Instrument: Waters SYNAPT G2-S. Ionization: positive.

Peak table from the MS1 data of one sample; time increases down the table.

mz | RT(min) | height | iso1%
206.917 | 0.14 | 3.9e2 | -
294.906 | 0.17 | 6.1e2 | -
241.018 | 0.17 | 4.9e2 | -
296.908 | 0.19 | 3.8e2 | -
217.105 | 0.23 | 3.8e2 | -
160.965 | 0.26 | 4.3e2 | -
278.905 | 0.31 | 4.1e2 | -
198.996 | 0.34 | 4.1e2 | -
174.967 | 0.44 | 5.1e3 | -
189.047 | 0.44 | 3.3e3 | -
143.041 | 0.44 | 2.6e3 | -
144.992 | 0.44 | 1.2e3 | -
186.958 | 0.46 | 6.8e3 | -
101.020 | 0.46 | 6.6e3 | -
131.012 | 0.46 | 6.6e3 | -
126.973 | 0.46 | 6.0e3 | -
124.036 | 0.46 | 4.0e3 | -
102.020 | 0.46 | 1.1e3 | -
125.987 | 0.46 | 8.8e2 | -
273.144 | 0.48 | 3.7e3 | -
347.122 | 0.49 | 8.0e3 | -
189.160 | 0.49 | 5.0e3 | -
250.093 | 0.53 | 2.2e3 | -
395.095 | 0.53 | 2.1e3 | -
689.209 | 0.55 | 4.8e3 | 34
160.097 | 0.55 | 3.8e3 | -
114.091 | 0.55 | 9.4e2 | -
171.076 | 0.57 | 7.1e3 | -
110.071 | 0.57 | 6.2e3 | -
152.082 | 0.57 | 4.5e3 | -
132.065 | 0.57 | 4.4e3 | -
248.113 | 0.57 | 3.7e3 | -
102.055 | 0.57 | 3.5e3 | -
125.071 | 0.57 | 2.5e3 | -
277.090 | 0.57 | 1.9e3 | -
453.124 | 0.57 | 1.6e3 | -
293.063 | 0.57 | 1.4e3 | -
351.070 | 0.57 | 7.9e2 | -
244.080 | 0.57 | 7.3e2 | -
245.113 | 0.59 | 4.5e3 | -
